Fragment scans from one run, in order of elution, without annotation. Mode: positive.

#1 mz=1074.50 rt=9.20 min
1053.5111   0.55, 1059.0116   0.84, 1059.2625   0.80, 1059.5167   0.80, 1063.2799   0.52, 1063.5334   0.90,
1067.5862   1.00, 1069.2749   0.50, 1069.5216   0.69, 1069.7749   0.53

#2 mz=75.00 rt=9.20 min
53.0014   0.11, 53.0369   0.07, 58.0665   0.06, 59.0511   1.00, 60.0537   0.13, 61.0320   0.20,
65.0383   0.05, 69.0459   0.11, 69.0686   0.05, 70.0643   0.11

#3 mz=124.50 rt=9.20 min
58.0642   0.73, 59.0486   0.16, 59.0715   0.22, 65.0374   0.14, 70.0642   0.09, 72.0797   0.13,
73.0631   0.26, 114.0896   0.14, 118.0849   1.00, 122.0936   0.13

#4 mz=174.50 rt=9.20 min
73.0675   0.33, 120.0834   0.31, 135.0469   0.59, 135.1024   0.28, 149.0257   1.00, 157.0944   0.31,
160.0971   0.30, 161.1046   0.28, 162.1144   0.95, 170.0960   0.26

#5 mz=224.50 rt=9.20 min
59.0501   0.23, 73.0657   1.00, 131.1080   0.46, 149.0247   0.35, 158.0627   0.23, 159.0660   0.15,
201.0483   0.19, 205.1599   0.22, 207.1607   0.41, 219.0583   0.25

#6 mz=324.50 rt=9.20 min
89.0590   0.59, 133.0858   1.00, 177.1114   0.62, 180.1024   0.29, 197.9291   0.38, 265.1631   0.49,
283.1711   0.32, 301.1360   0.68, 309.1911   0.34, 317.1195   0.46

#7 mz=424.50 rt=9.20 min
89.0597   0.66, 133.0867   0.96, 177.1133   0.68, 221.1399   0.44, 384.2366   0.43, 392.7518   0.49,
406.2491   0.92, 406.7531   0.38, 414.7635   1.00, 415.2633   0.70

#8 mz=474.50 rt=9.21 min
89.0590   0.80, 133.0849   0.94, 341.0181   0.61, 429.0881   0.53, 445.1201   0.72, 448.2608   0.74,
456.7712   1.00, 457.2701   0.81, 465.2822   0.97, 465.7874   0.51

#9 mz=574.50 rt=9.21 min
89.0593   0.36, 133.0863   0.63, 177.1135   0.34, 545.3140   0.44, 553.8302   0.52, 554.3276   0.31,
562.3425   0.70, 564.3533   0.52, 567.3268   1.00, 569.3041   0.33

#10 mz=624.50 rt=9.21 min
133.0861   0.57, 589.3431   0.61, 597.8550   0.74, 598.3569   0.57, 606.3686   1.00, 606.8755   0.58,
607.3788   0.47, 608.3596   0.74, 610.1818   0.54, 619.4903   0.81

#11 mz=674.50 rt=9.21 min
120.0821   0.48, 177.0890   1.00, 235.1100   0.21, 324.1580   0.44, 382.1768   0.21, 497.2028   0.32,
611.2460   0.35, 654.2676   0.42, 654.7656   0.33, 655.2664   0.19

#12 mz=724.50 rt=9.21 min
177.0890   0.94, 324.1582   0.43, 698.7891   1.00, 699.2900   0.95, 699.7919   0.62, 709.7798   0.49,
710.2806   0.41, 717.7689   0.52, 718.2680   0.45, 720.7728   0.40

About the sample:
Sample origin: Homo sapiens
Instrument: TripleTOF 5600+
Run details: method: SWATH positive mode; material: serum; clinical group: NASH without carcinoma
Data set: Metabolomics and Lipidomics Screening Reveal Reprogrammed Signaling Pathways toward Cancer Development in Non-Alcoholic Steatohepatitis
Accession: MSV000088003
